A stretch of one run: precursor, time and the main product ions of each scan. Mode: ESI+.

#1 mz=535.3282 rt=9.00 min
<peaks>
80.9487=5%
142.0272=5%
184.8902=14%
256.2595=5%
282.2775=20%
283.2770=6%
495.2997=11%
496.3017=6%
535.3247=100%
</peaks>

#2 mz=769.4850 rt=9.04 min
<peaks>
133.0881=7%
177.1111=5%
184.0729=5%
254.2118=12%
491.2624=25%
519.2903=6%
769.4877=100%
</peaks>

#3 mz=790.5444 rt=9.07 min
<peaks>
133.0873=3%
184.0737=23%
415.2827=4%
488.2680=3%
790.5428=100%
</peaks>

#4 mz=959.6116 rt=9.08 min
<peaks>
959.6108=100%
</peaks>

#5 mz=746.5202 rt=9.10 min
<peaks>
80.9475=1%
164.9212=3%
488.2807=2%
746.5178=100%
</peaks>

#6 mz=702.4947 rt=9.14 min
<peaks>
184.0776=1%
446.7195=1%
449.2881=2%
558.4823=1%
698.9433=1%
702.4939=100%
</peaks>

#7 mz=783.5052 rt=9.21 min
<peaks>
80.9503=3%
177.1155=3%
184.0762=6%
464.2821=5%
524.5103=13%
525.5083=3%
783.5032=100%
</peaks>

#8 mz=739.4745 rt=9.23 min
<peaks>
164.9243=3%
306.2853=3%
736.5264=12%
737.5339=8%
739.4756=100%
</peaks>

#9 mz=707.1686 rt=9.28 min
<peaks>
223.0641=3%
225.0609=2%
256.8171=2%
267.0089=2%
281.0551=2%
283.0475=2%
284.0511=1%
285.0103=2%
300.0659=2%
341.0070=2%
343.0144=2%
355.0679=5%
356.0708=4%
357.0667=3%
358.0681=2%
425.2914=2%
427.3192=3%
431.0906=2%
707.1675=100%
</peaks>

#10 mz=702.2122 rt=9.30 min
<peaks>
73.0457=13%
147.0663=13%
223.0646=50%
224.0661=10%
267.0005=24%
281.0531=31%
282.0550=13%
283.0498=8%
285.0069=18%
297.0842=8%
299.0606=28%
303.0175=9%
341.0192=35%
342.0139=15%
343.0078=11%
355.0707=100%
356.0697=45%
357.0664=17%
359.0265=25%
360.0284=12%
361.0294=11%
371.0988=26%
372.1010=9%
429.0925=19%
430.0942=10%
558.4805=11%
560.5003=17%
658.4801=15%
</peaks>

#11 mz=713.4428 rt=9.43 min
<peaks>
184.8922=9%
264.2660=8%
518.4855=6%
536.5042=5%
587.5489=5%
711.1617=5%
713.4437=100%
</peaks>

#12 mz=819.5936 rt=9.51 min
<peaks>
309.2854=3%
819.5974=100%
</peaks>

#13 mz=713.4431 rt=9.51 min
<peaks>
158.0829=4%
227.2034=23%
228.2036=4%
240.1170=4%
252.2762=4%
264.2683=22%
339.2718=4%
414.3019=8%
415.3022=3%
518.4976=5%
536.4992=4%
587.5611=4%
698.5648=5%
710.1622=3%
711.1683=5%
713.4457=100%
</peaks>

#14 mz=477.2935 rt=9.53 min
<peaks>
80.9482=4%
91.0544=9%
147.1189=11%
184.8879=11%
242.8502=4%
251.0478=4%
253.0431=100%
254.0488=7%
300.8068=5%
307.1117=8%
309.1068=39%
310.1088=13%
346.7900=4%
365.1680=19%
366.1660=5%
461.2686=4%
</peaks>

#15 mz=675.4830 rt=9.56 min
<peaks>
161.1333=1%
266.2918=1%
308.2994=1%
326.3062=3%
339.2574=1%
357.2789=7%
358.2840=2%
536.5051=11%
537.5029=2%
538.4697=1%
538.5160=14%
539.5140=2%
672.4306=1%
675.4818=100%
</peaks>

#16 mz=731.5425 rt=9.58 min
<peaks>
226.9538=1%
337.2471=1%
404.7490=1%
412.2841=1%
587.5434=1%
641.4519=1%
731.5425=100%
</peaks>

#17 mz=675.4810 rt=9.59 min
<peaks>
242.8495=5%
265.2549=5%
284.8166=8%
308.2961=8%
326.3035=6%
342.7730=5%
357.2777=12%
536.5050=51%
537.5094=22%
538.5213=67%
539.5190=16%
616.4666=5%
672.4438=8%
673.4584=6%
675.4814=100%
</peaks>

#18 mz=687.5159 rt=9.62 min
<peaks>
140.0681=1%
342.7775=1%
443.3078=1%
685.4280=1%
685.5310=2%
687.5168=100%
</peaks>

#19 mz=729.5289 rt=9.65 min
<peaks>
337.2549=6%
340.7890=6%
669.4253=9%
671.4623=7%
727.4731=7%
729.5250=100%
</peaks>

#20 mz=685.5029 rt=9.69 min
<peaks>
216.9241=5%
342.7702=5%
625.4155=11%
685.5004=100%
</peaks>

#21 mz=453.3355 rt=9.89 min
<peaks>
184.8899=7%
187.0368=100%
188.0429=7%
271.3241=3%
450.2928=18%
451.2961=11%
453.3342=18%
</peaks>

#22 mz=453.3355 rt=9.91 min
<peaks>
184.8895=11%
187.0372=100%
188.0415=13%
450.2928=31%
451.2879=9%
453.3380=11%
</peaks>

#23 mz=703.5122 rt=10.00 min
<peaks>
80.9483=2%
149.0464=1%
427.2592=2%
428.2479=2%
532.4697=11%
533.4708=4%
560.5007=1%
576.4897=1%
670.4777=6%
671.4819=2%
700.4936=9%
701.5012=3%
703.5118=100%
</peaks>

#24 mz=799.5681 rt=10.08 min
<peaks>
471.3376=2%
799.5701=100%
</peaks>

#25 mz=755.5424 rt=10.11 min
<peaks>
80.9484=1%
216.9207=1%
226.9574=1%
471.3399=1%
558.4819=1%
755.5425=100%
</peaks>

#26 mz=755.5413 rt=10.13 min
<peaks>
206.8959=2%
216.9232=3%
226.9489=1%
254.8265=2%
471.3399=2%
584.4957=1%
699.4858=2%
755.5452=100%
</peaks>

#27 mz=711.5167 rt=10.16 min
<peaks>
132.9890=1%
216.9211=1%
284.8184=1%
316.1848=1%
343.2222=1%
584.5129=1%
627.4837=1%
628.4965=1%
708.1665=1%
709.1650=2%
711.5177=100%
</peaks>

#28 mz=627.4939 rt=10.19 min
<peaks>
327.2288=22%
328.2315=4%
343.2229=28%
344.2263=6%
345.2386=100%
346.2415=21%
347.2440=2%
624.0342=5%
625.3928=69%
625.4785=13%
627.4942=58%
</peaks>

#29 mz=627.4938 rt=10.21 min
<peaks>
327.2281=23%
328.2318=5%
343.2231=16%
344.2286=3%
345.2383=100%
346.2411=20%
347.2444=4%
355.0693=2%
624.0300=4%
625.3925=76%
625.4745=6%
627.4936=58%
</peaks>

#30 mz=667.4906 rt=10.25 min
<peaks>
145.0605=1%
216.9236=3%
269.2552=1%
277.2184=2%
327.2303=3%
328.2346=2%
345.2389=23%
346.2397=8%
347.2404=2%
388.2542=1%
604.5273=1%
605.5153=1%
606.5156=2%
626.4842=1%
627.4893=18%
628.4971=21%
629.4998=5%
667.4922=100%
</peaks>

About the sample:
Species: Homo sapiens
MS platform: maXis
Preparation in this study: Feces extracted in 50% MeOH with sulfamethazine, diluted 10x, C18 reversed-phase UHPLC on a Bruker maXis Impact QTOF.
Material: feces
Method: C18 RP-UHPLC, Bruker maXis Impact
Extract: 50% methanol
Clinical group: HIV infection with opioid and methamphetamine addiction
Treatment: with buffer
Study: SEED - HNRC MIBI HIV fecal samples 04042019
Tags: CMI, SEED, HIV, fecal, Human
